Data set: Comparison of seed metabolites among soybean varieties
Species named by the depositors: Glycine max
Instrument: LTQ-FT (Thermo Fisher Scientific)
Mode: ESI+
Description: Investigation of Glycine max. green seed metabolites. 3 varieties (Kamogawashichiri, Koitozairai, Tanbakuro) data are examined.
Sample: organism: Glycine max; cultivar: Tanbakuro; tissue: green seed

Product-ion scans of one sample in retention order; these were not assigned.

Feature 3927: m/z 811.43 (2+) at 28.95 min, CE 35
peaks <- data.frame(x = c(665.88, 666.62, 680.16, 681.12, 722.77, 736.63, 737.59, 788.64, 1164.57, 1165.54),
  I = c(14, 12, 50, 10, 16, 100, 15, 12, 15, 12))

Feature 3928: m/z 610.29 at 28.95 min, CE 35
peaks <- data.frame(x = c(195.07, 236.27, 365.23, 397.28, 398.32, 436.13, 448.31, 449.29, 577.34, 578.33),
  I = c(13, 10, 14, 100, 24, 13, 95, 23, 20, 7))

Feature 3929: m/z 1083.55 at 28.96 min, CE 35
peaks <- data.frame(x = c(437.42, 455.54, 473.33, 581.16, 613.35, 739.35, 874.64, 937.05, 969.60, 970.44),
  I = c(38, 13, 14, 53, 47, 43, 16, 100, 69, 18))

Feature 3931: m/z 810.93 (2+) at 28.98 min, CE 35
peaks <- data.frame(x = c(666.14, 680.05, 681.00, 722.41, 736.37, 737.00, 737.60, 788.19, 1164.61, 1165.53),
  I = c(30, 99, 19, 18, 100, 85, 26, 30, 28, 20))

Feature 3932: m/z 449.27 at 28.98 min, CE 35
peaks <- data.frame(x = c(169.09, 245.27, 263.32, 337.35, 338.37, 431.07),
  I = c(9, 4, 4, 100, 3, 31))

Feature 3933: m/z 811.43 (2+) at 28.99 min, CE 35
peaks <- data.frame(x = c(666.65, 680.09, 681.02, 722.69, 736.66, 737.60, 787.91, 788.65, 1164.58, 1165.65),
  I = c(10, 57, 14, 16, 100, 22, 12, 11, 19, 12))

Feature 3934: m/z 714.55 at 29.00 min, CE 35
peaks <- data.frame(x = c(534.38, 573.51, 696.40, 697.47),
  I = c(16, 12, 100, 6))

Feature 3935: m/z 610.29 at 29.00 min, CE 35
peaks <- data.frame(x = c(195.07, 365.34, 368.29, 397.19, 398.22, 436.34, 448.26, 449.31, 577.36, 578.35),
  I = c(15, 13, 11, 100, 21, 8, 95, 20, 21, 7))

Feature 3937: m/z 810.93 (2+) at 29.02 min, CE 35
peaks <- data.frame(x = c(665.89, 666.59, 679.84, 680.58, 722.66, 736.65, 737.50, 788.10, 1164.56, 1165.56),
  I = c(10, 12, 36, 30, 14, 100, 14, 17, 18, 12))

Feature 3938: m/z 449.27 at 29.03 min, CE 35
peaks <- data.frame(x = c(169.03, 245.32, 263.36, 337.32, 338.32, 431.19),
  I = c(6, 4, 4, 100, 4, 30))

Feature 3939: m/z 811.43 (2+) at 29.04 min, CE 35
peaks <- data.frame(x = c(665.89, 679.79, 680.56, 722.66, 736.68, 737.67, 788.21, 1065.45, 1164.57, 1165.60),
  I = c(10, 33, 37, 13, 100, 15, 17, 8, 18, 13))

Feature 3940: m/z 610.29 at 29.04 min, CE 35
peaks <- data.frame(x = c(195.21, 365.29, 368.28, 396.62, 397.28, 398.32, 436.21, 448.19, 449.32, 577.31),
  I = c(15, 13, 12, 12, 100, 23, 11, 83, 22, 24))

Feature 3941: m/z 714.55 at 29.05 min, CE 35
peaks <- data.frame(x = c(516.49, 534.34, 573.52, 574.35, 696.38, 697.47),
  I = c(4, 17, 9, 3, 100, 6))

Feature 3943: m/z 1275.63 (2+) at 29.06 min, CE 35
peaks <- data.frame(x = c(421.31, 457.57, 597.49, 615.19, 936.62, 1094.70, 1111.98, 1194.06, 1573.49, 1737.53),
  I = c(30, 57, 35, 100, 26, 34, 26, 29, 53, 37))

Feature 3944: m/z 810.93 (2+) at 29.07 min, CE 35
peaks <- data.frame(x = c(665.82, 679.84, 680.59, 722.69, 736.65, 737.59, 788.61, 1164.58, 1165.60, 1221.60),
  I = c(9, 35, 34, 16, 100, 21, 13, 21, 13, 8))

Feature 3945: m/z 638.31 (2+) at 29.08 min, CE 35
peaks <- data.frame(x = c(221.17, 399.23, 416.50, 425.40, 427.13, 477.30, 581.53, 607.41, 608.29, 620.24),
  I = c(24, 32, 34, 24, 42, 32, 21, 100, 25, 22))

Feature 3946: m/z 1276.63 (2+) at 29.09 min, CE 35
peaks <- data.frame(x = c(421.55, 439.34, 457.43, 597.37, 615.28, 633.00, 813.27, 945.26, 1094.84, 1194.00),
  I = c(21, 47, 28, 30, 55, 24, 53, 16, 17, 100))

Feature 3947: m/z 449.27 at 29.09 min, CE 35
peaks <- data.frame(x = c(169.14, 245.36, 263.23, 337.31, 431.15),
  I = c(9, 6, 5, 100, 26))

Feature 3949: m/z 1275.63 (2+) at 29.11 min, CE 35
peaks <- data.frame(x = c(421.44, 439.51, 457.34, 597.38, 615.09, 633.44, 1112.82, 1184.25, 1187.39, 1193.99),
  I = c(33, 55, 32, 37, 50, 26, 34, 17, 24, 100))

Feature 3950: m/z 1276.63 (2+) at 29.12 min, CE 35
peaks <- data.frame(x = c(421.22, 439.39, 597.42, 615.29, 632.99, 813.19, 1184.95, 1193.07, 1194.02, 1194.78),
  I = c(35, 28, 26, 60, 30, 59, 31, 22, 100, 26))

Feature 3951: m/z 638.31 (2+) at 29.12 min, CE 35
peaks <- data.frame(x = c(270.22, 425.41, 444.43, 475.54, 496.28, 522.24, 591.27, 607.51, 608.29, 650.91),
  I = c(12, 9, 14, 8, 10, 13, 15, 100, 32, 12))

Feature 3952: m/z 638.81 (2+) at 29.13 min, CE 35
peaks <- data.frame(x = c(391.17, 527.03, 541.48, 603.26, 607.45, 608.20, 619.90, 621.57, 766.09, 813.36),
  I = c(13, 14, 16, 15, 100, 45, 18, 17, 22, 22))

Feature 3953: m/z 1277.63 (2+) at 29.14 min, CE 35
peaks <- data.frame(x = c(421.45, 439.38, 597.26, 615.34, 616.47, 633.12, 813.16, 1186.03, 1194.23, 1194.99),
  I = c(37, 32, 29, 55, 33, 35, 40, 28, 100, 59))

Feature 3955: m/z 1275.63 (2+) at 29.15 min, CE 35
peaks <- data.frame(x = c(421.54, 439.31, 579.34, 597.42, 615.34, 632.20, 936.83, 1094.52, 1184.43, 1194.17),
  I = c(49, 91, 50, 86, 100, 32, 32, 32, 90, 66))

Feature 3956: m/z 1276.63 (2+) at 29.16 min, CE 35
peaks <- data.frame(x = c(421.40, 439.37, 457.31, 597.36, 615.26, 632.86, 813.15, 936.64, 1185.07, 1193.88),
  I = c(50, 44, 43, 39, 83, 32, 61, 23, 42, 100))

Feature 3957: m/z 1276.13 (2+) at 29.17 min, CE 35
peaks <- data.frame(x = c(421.41, 439.39, 457.31, 597.35, 615.26, 813.12, 936.69, 1184.74, 1194.13, 1736.61),
  I = c(33, 48, 34, 36, 100, 64, 18, 23, 80, 27))

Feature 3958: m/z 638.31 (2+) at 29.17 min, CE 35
peaks <- data.frame(x = c(211.14, 277.25, 395.36, 427.34, 428.41, 448.31, 599.37, 607.43, 619.34, 620.63),
  I = c(9, 12, 9, 8, 10, 21, 47, 100, 17, 15))

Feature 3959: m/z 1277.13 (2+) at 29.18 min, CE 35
peaks <- data.frame(x = c(421.40, 439.45, 457.34, 597.42, 615.33, 632.81, 813.12, 814.15, 1193.78, 1194.54),
  I = c(41, 60, 48, 48, 100, 42, 90, 30, 50, 79))

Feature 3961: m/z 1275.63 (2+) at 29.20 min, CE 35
peaks <- data.frame(x = c(421.50, 439.45, 597.33, 615.36, 882.94, 1094.80, 1106.05, 1184.32, 1193.57, 1194.33),
  I = c(44, 100, 62, 70, 24, 30, 18, 20, 69, 49))

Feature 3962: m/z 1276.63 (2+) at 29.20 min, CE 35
peaks <- data.frame(x = c(421.46, 439.24, 457.17, 597.39, 615.23, 633.00, 813.06, 1185.30, 1193.48, 1194.43),
  I = c(44, 52, 49, 38, 100, 40, 79, 32, 68, 68))

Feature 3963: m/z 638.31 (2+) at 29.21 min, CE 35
peaks <- data.frame(x = c(394.84, 395.53, 427.33, 525.82, 537.99, 567.12, 607.51, 615.80, 618.61, 621.27),
  I = c(72, 23, 42, 47, 22, 44, 100, 39, 27, 21))

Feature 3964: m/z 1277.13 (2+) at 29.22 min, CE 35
peaks <- data.frame(x = c(421.41, 439.45, 457.36, 597.37, 615.51, 633.23, 813.23, 814.20, 1193.53, 1194.19),
  I = c(34, 69, 33, 33, 67, 31, 91, 38, 38, 100))

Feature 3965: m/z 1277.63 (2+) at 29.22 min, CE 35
peaks <- data.frame(x = c(421.41, 439.40, 457.40, 597.30, 615.28, 616.32, 632.96, 813.18, 1194.41, 1195.10),
  I = c(34, 51, 34, 37, 100, 42, 37, 51, 37, 40))

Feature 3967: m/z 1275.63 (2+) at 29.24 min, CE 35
peaks <- data.frame(x = c(421.46, 439.54, 457.22, 597.21, 615.36, 1184.55, 1193.60, 1200.48, 1230.14, 1736.53),
  I = c(41, 29, 75, 34, 100, 48, 62, 25, 27, 48))

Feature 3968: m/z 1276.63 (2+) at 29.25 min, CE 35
peaks <- data.frame(x = c(421.43, 439.47, 457.23, 615.35, 632.76, 813.06, 936.94, 1094.85, 1193.24, 1194.28),
  I = c(33, 60, 55, 88, 29, 66, 32, 27, 34, 100))

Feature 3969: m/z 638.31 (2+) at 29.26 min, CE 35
peaks <- data.frame(x = c(395.37, 425.26, 427.45, 491.38, 539.15, 543.62, 607.54, 620.39, 622.37, 945.11),
  I = c(49, 66, 100, 46, 38, 46, 62, 49, 44, 35))

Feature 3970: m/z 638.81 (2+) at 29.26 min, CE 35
peaks <- data.frame(x = c(310.14, 373.24, 395.16, 448.04, 507.57, 568.83, 594.24, 607.43, 608.32, 613.40),
  I = c(9, 15, 12, 9, 10, 14, 12, 100, 9, 24))

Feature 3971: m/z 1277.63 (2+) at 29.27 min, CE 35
peaks <- data.frame(x = c(439.37, 579.36, 597.33, 615.13, 616.23, 813.23, 936.86, 1184.94, 1194.08, 1194.78),
  I = c(81, 37, 40, 100, 51, 69, 30, 35, 43, 46))

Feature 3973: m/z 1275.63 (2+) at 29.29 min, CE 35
peaks <- data.frame(x = c(421.43, 457.15, 579.50, 597.29, 615.39, 633.21, 813.26, 937.13, 1184.72, 1193.80),
  I = c(21, 13, 13, 31, 100, 15, 27, 20, 18, 23))

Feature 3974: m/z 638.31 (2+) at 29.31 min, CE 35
peaks <- data.frame(x = c(235.46, 451.35, 475.25, 477.34, 557.15, 574.53, 578.29, 598.89, 607.43, 608.44),
  I = c(16, 10, 9, 11, 9, 11, 9, 14, 100, 15))

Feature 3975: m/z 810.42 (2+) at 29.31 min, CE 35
peaks <- data.frame(x = c(666.17, 680.04, 681.12, 722.73, 736.48, 737.12, 788.11, 1065.48, 1164.62, 1165.64),
  I = c(35, 94, 18, 26, 100, 78, 21, 15, 30, 20))

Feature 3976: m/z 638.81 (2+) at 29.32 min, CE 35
peaks <- data.frame(x = c(239.56, 330.60, 395.62, 491.53, 526.94, 607.33, 608.32, 613.25, 653.43, 1085.47),
  I = c(8, 16, 7, 12, 13, 100, 7, 21, 9, 7))

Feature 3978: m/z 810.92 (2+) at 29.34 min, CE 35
peaks <- data.frame(x = c(665.85, 680.08, 681.14, 722.66, 736.64, 737.58, 788.22, 1164.57, 1165.63, 1221.64),
  I = c(10, 55, 9, 17, 100, 19, 16, 20, 9, 10))

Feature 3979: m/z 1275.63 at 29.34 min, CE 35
peaks <- data.frame(x = c(421.15, 439.31, 579.47, 597.62, 615.61, 665.13, 810.86, 937.26, 1193.92, 1221.57),
  I = c(44, 67, 73, 92, 88, 39, 75, 61, 40, 100))

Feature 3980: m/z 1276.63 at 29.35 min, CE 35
peaks <- data.frame(x = c(421.49, 439.36, 579.45, 597.34, 615.22, 632.99, 1105.40, 1125.32, 1194.14, 1194.90),
  I = c(100, 60, 32, 69, 53, 26, 44, 25, 53, 46))

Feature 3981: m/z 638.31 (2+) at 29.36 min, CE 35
peaks <- data.frame(x = c(236.29, 321.30, 395.25, 425.43, 427.44, 520.51, 527.78, 540.31, 600.40, 607.35),
  I = c(15, 14, 39, 26, 34, 29, 18, 16, 18, 100))

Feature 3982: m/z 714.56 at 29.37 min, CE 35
peaks <- data.frame(x = c(534.50, 552.15, 573.49, 574.55, 696.33, 697.16),
  I = c(19, 4, 9, 3, 100, 4))

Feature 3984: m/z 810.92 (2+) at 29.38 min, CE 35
peaks <- data.frame(x = c(666.10, 680.09, 681.09, 722.63, 736.63, 737.57, 788.11, 1065.56, 1164.62, 1165.66),
  I = c(18, 62, 13, 16, 100, 21, 16, 7, 18, 11))

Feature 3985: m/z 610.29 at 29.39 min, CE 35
peaks <- data.frame(x = c(195.07, 236.23, 365.20, 368.23, 397.18, 398.31, 436.28, 448.27, 449.32, 577.33),
  I = c(18, 8, 12, 10, 100, 24, 13, 97, 25, 23))

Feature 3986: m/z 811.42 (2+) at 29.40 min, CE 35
peaks <- data.frame(x = c(680.11, 681.09, 722.65, 736.61, 737.57, 788.20, 793.41, 1164.59, 1165.56, 1221.61),
  I = c(49, 11, 13, 100, 21, 17, 10, 15, 13, 8))

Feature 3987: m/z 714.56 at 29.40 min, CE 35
peaks <- data.frame(x = c(534.41, 573.45, 574.49, 696.36, 697.46),
  I = c(18, 11, 4, 100, 5))

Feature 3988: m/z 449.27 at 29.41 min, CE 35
peaks <- data.frame(x = c(169.12, 245.27, 263.33, 287.14, 337.34, 338.43, 431.09),
  I = c(6, 6, 7, 5, 100, 6, 33))

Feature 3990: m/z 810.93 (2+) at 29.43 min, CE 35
peaks <- data.frame(x = c(666.16, 679.89, 680.54, 722.40, 723.02, 736.65, 737.52, 788.12, 1164.61, 1165.59),
  I = c(18, 35, 36, 9, 11, 100, 14, 15, 21, 10))

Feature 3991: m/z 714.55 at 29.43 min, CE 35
peaks <- data.frame(x = c(534.47, 552.17, 573.47, 574.52, 696.38, 697.35),
  I = c(16, 3, 11, 4, 100, 6))

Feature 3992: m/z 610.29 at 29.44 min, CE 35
peaks <- data.frame(x = c(195.09, 236.19, 365.22, 396.50, 397.29, 398.30, 436.11, 448.25, 449.28, 577.30),
  I = c(17, 10, 13, 11, 97, 23, 13, 100, 26, 28))

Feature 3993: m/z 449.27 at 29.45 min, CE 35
peaks <- data.frame(x = c(169.13, 187.10, 245.26, 263.30, 337.27, 338.35, 431.09),
  I = c(8, 3, 5, 4, 100, 5, 30))

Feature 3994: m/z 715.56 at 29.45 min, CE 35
peaks <- data.frame(x = c(534.36, 535.49, 552.14, 573.53, 575.60, 696.44, 697.43),
  I = c(16, 6, 5, 7, 8, 100, 40))

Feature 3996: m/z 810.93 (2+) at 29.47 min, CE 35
peaks <- data.frame(x = c(665.84, 666.56, 680.07, 680.96, 722.63, 736.60, 737.54, 788.60, 1164.55, 1165.57),
  I = c(12, 11, 59, 14, 16, 100, 21, 12, 19, 11))

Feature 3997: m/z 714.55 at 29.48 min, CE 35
peaks <- data.frame(x = c(534.49, 573.50, 574.55, 696.37, 697.54),
  I = c(15, 7, 4, 100, 5))

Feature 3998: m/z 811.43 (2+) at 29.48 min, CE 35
peaks <- data.frame(x = c(666.15, 680.12, 681.11, 722.64, 736.66, 737.59, 788.15, 1164.56, 1165.56, 1221.62),
  I = c(16, 63, 12, 11, 100, 19, 17, 15, 12, 8))

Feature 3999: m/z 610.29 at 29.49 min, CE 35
peaks <- data.frame(x = c(195.12, 236.24, 365.32, 368.35, 397.32, 398.30, 436.12, 448.29, 449.27, 577.46),
  I = c(16, 9, 11, 8, 100, 28, 15, 93, 26, 22))

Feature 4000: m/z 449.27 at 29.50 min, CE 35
peaks <- data.frame(x = c(169.04, 245.34, 263.33, 287.13, 337.30, 431.11),
  I = c(8, 5, 4, 5, 100, 30))

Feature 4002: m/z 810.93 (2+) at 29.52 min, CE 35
peaks <- data.frame(x = c(666.06, 679.87, 680.56, 736.38, 737.15, 788.08, 1065.58, 1164.62, 1165.60, 1221.63),
  I = c(33, 68, 56, 98, 100, 28, 16, 34, 18, 16))

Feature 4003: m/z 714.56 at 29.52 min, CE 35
peaks <- data.frame(x = c(516.55, 534.43, 573.44, 574.57, 696.37, 697.39),
  I = c(4, 20, 8, 4, 100, 3))

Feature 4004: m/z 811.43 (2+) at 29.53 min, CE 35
peaks <- data.frame(x = c(666.12, 679.83, 680.58, 722.69, 736.67, 737.58, 788.18, 1065.56, 1164.55, 1165.57),
  I = c(15, 30, 34, 15, 100, 19, 17, 7, 16, 11))

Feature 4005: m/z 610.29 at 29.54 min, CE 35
peaks <- data.frame(x = c(195.09, 236.26, 365.26, 368.28, 397.22, 398.26, 436.28, 448.28, 449.35, 577.35),
  I = c(17, 8, 12, 12, 100, 26, 13, 91, 19, 23))

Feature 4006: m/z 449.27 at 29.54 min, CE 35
peaks <- data.frame(x = c(169.09, 187.14, 245.29, 263.35, 287.18, 337.33, 338.35, 431.08),
  I = c(7, 4, 6, 3, 5, 100, 6, 36))

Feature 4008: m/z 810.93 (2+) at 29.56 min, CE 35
peaks <- data.frame(x = c(665.85, 666.72, 679.82, 680.56, 722.52, 736.63, 737.57, 788.16, 793.44, 1164.57),
  I = c(12, 13, 37, 37, 11, 100, 18, 18, 11, 22))

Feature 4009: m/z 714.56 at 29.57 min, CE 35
peaks <- data.frame(x = c(516.52, 534.44, 573.49, 696.36, 697.43),
  I = c(4, 15, 12, 100, 3))

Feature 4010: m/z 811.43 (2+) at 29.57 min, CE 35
peaks <- data.frame(x = c(665.98, 680.10, 681.05, 723.13, 736.36, 737.10, 788.66, 1164.60, 1165.58, 1221.57),
  I = c(20, 93, 22, 16, 79, 100, 17, 34, 17, 17))

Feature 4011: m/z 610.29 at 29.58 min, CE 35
peaks <- data.frame(x = c(195.16, 365.25, 368.30, 396.59, 397.28, 398.30, 436.28, 448.28, 449.31, 577.33),
  I = c(15, 12, 11, 15, 100, 22, 14, 96, 25, 26))

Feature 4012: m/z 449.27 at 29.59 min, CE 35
peaks <- data.frame(x = c(169.11, 245.29, 263.30, 287.09, 337.34, 338.38, 430.51, 431.16),
  I = c(8, 4, 4, 5, 100, 5, 4, 30))

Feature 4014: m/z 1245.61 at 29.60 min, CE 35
peaks <- data.frame(x = c(439.39, 597.19, 615.34, 633.94, 904.00, 937.23, 1094.02, 1099.37, 1160.66, 1178.65),
  I = c(65, 31, 89, 48, 25, 23, 31, 23, 32, 100))

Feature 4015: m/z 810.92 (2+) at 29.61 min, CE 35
peaks <- data.frame(x = c(666.08, 680.07, 680.90, 722.66, 736.36, 737.09, 788.58, 1164.49, 1165.58, 1221.55),
  I = c(34, 97, 18, 27, 98, 100, 16, 34, 19, 15))

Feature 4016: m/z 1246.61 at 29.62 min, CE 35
peaks <- data.frame(x = c(421.37, 439.29, 615.22, 616.31, 632.87, 634.15, 936.92, 1094.81, 1095.76, 1179.51),
  I = c(34, 28, 100, 38, 31, 20, 35, 82, 30, 65))

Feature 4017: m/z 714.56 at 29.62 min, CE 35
peaks <- data.frame(x = c(516.44, 534.44, 573.40, 574.46, 695.80, 696.40, 697.42),
  I = c(4, 15, 10, 4, 3, 100, 5))

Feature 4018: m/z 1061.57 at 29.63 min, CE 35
peaks <- data.frame(x = c(405.47, 423.39, 441.27, 493.45, 511.23, 581.34, 599.20, 669.19, 718.90, 899.24),
  I = c(19, 48, 7, 7, 26, 100, 22, 12, 19, 12))

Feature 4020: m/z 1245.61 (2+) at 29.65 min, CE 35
peaks <- data.frame(x = c(421.42, 457.16, 597.16, 615.38, 633.20, 937.10, 980.38, 1113.14, 1169.68, 1179.11),
  I = c(23, 36, 36, 100, 43, 36, 22, 25, 26, 69))

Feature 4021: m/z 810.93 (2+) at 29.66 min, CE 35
peaks <- data.frame(x = c(666.03, 680.11, 680.93, 722.66, 736.65, 737.48, 788.14, 1164.63, 1165.69, 1221.68),
  I = c(17, 48, 9, 14, 100, 14, 11, 19, 12, 8))

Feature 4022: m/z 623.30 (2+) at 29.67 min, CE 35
peaks <- data.frame(x = c(195.19, 381.47, 395.42, 411.17, 412.22, 413.29, 443.58, 591.49, 593.41, 607.36),
  I = c(5, 6, 20, 14, 6, 27, 3, 4, 9, 100))

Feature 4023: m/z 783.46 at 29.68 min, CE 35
peaks <- data.frame(x = c(403.53, 421.45, 439.30, 457.37, 579.51, 597.34, 614.28, 615.31, 632.99, 651.05),
  I = c(10, 21, 46, 100, 4, 20, 5, 83, 57, 18))

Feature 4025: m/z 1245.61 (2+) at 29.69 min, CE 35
peaks <- data.frame(x = c(365.37, 421.31, 439.41, 457.49, 615.38, 808.08, 1095.02, 1178.92, 1377.64, 1574.38),
  I = c(28, 28, 33, 77, 50, 49, 30, 100, 35, 48))

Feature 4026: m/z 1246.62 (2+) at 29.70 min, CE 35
peaks <- data.frame(x = c(421.51, 439.20, 457.41, 535.30, 597.28, 615.25, 632.85, 937.03, 1178.79, 1179.45),
  I = c(31, 39, 36, 19, 34, 100, 28, 27, 63, 24))

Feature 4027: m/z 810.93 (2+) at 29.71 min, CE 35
peaks <- data.frame(x = c(666.17, 679.89, 680.53, 722.71, 727.88, 736.62, 737.58, 788.12, 1164.56, 1165.59),
  I = c(18, 32, 21, 17, 9, 100, 16, 13, 18, 11))

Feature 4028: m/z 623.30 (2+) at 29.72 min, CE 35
peaks <- data.frame(x = c(195.18, 379.20, 381.32, 395.20, 411.28, 413.33, 448.40, 592.74, 593.42, 607.30),
  I = c(7, 4, 6, 8, 9, 31, 6, 5, 6, 100))

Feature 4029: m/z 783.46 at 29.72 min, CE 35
peaks <- data.frame(x = c(421.40, 439.43, 456.81, 457.44, 597.31, 615.21, 632.43, 633.20, 650.42, 651.13),
  I = c(27, 51, 11, 77, 20, 100, 18, 70, 13, 5))

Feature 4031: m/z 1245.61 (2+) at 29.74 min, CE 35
peaks <- data.frame(x = c(421.67, 579.31, 597.36, 615.37, 889.28, 1165.55, 1169.98, 1179.04, 1376.16, 1620.16),
  I = c(67, 86, 81, 100, 27, 32, 54, 56, 43, 38))

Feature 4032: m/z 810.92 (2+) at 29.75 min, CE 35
peaks <- data.frame(x = c(665.99, 680.09, 681.14, 722.61, 736.65, 737.52, 788.20, 793.21, 1164.60, 1165.66),
  I = c(12, 60, 10, 17, 100, 17, 17, 11, 20, 11))

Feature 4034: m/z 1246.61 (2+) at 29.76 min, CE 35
peaks <- data.frame(x = c(421.41, 440.62, 535.43, 536.26, 597.37, 615.19, 650.91, 711.02, 746.95, 1095.74),
  I = c(25, 100, 26, 25, 39, 44, 33, 49, 29, 39))

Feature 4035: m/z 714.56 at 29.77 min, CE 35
peaks <- data.frame(x = c(516.57, 534.46, 552.21, 573.50, 574.45, 696.41, 697.47),
  I = c(3, 17, 4, 7, 4, 100, 5))

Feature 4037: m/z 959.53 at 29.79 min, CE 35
peaks <- data.frame(x = c(405.48, 423.37, 441.26, 581.37, 599.22, 600.23, 617.02, 635.12, 797.27),
  I = c(8, 45, 47, 26, 100, 3, 33, 4, 15))

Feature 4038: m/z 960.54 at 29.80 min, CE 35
peaks <- data.frame(x = c(423.34, 424.35, 441.26, 442.40, 581.39, 582.44, 599.31, 600.42, 617.11, 797.06),
  I = c(41, 10, 52, 13, 19, 9, 100, 27, 37, 20))

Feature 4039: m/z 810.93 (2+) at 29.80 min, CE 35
peaks <- data.frame(x = c(666.10, 680.12, 681.04, 722.59, 736.34, 737.10, 788.12, 1164.58, 1165.64, 1221.62),
  I = c(30, 100, 17, 23, 94, 92, 27, 35, 20, 14))

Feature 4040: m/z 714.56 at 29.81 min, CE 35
peaks <- data.frame(x = c(534.42, 573.47, 574.48, 696.35, 697.48),
  I = c(17, 9, 4, 100, 4))

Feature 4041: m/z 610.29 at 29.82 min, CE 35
peaks <- data.frame(x = c(195.15, 365.20, 368.21, 396.60, 397.37, 398.33, 436.04, 448.33, 449.30, 577.32),
  I = c(19, 14, 11, 13, 91, 21, 14, 100, 22, 25))

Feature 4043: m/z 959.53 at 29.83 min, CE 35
peaks <- data.frame(x = c(405.27, 423.40, 441.37, 442.41, 581.41, 599.26, 600.19, 616.94, 635.10, 797.06),
  I = c(13, 42, 41, 3, 20, 100, 7, 30, 6, 18))

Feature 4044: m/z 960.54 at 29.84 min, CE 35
peaks <- data.frame(x = c(423.41, 441.31, 442.39, 581.46, 599.28, 600.38, 617.10, 618.08, 635.04, 797.15),
  I = c(40, 55, 11, 28, 100, 26, 41, 15, 11, 16))

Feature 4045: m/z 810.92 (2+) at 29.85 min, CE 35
peaks <- data.frame(x = c(665.82, 666.57, 679.84, 680.59, 722.64, 736.64, 737.62, 787.89, 1164.55, 1165.58),
  I = c(10, 11, 37, 34, 16, 100, 22, 12, 21, 14))

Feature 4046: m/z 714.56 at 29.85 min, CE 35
peaks <- data.frame(x = c(534.52, 573.49, 574.49, 696.37, 697.41),
  I = c(14, 9, 5, 100, 3))

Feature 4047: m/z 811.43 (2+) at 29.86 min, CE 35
peaks <- data.frame(x = c(666.51, 680.09, 681.15, 722.68, 736.64, 737.55, 787.91, 788.60, 1164.57, 1165.66),
  I = c(9, 52, 12, 16, 100, 18, 8, 11, 17, 11))
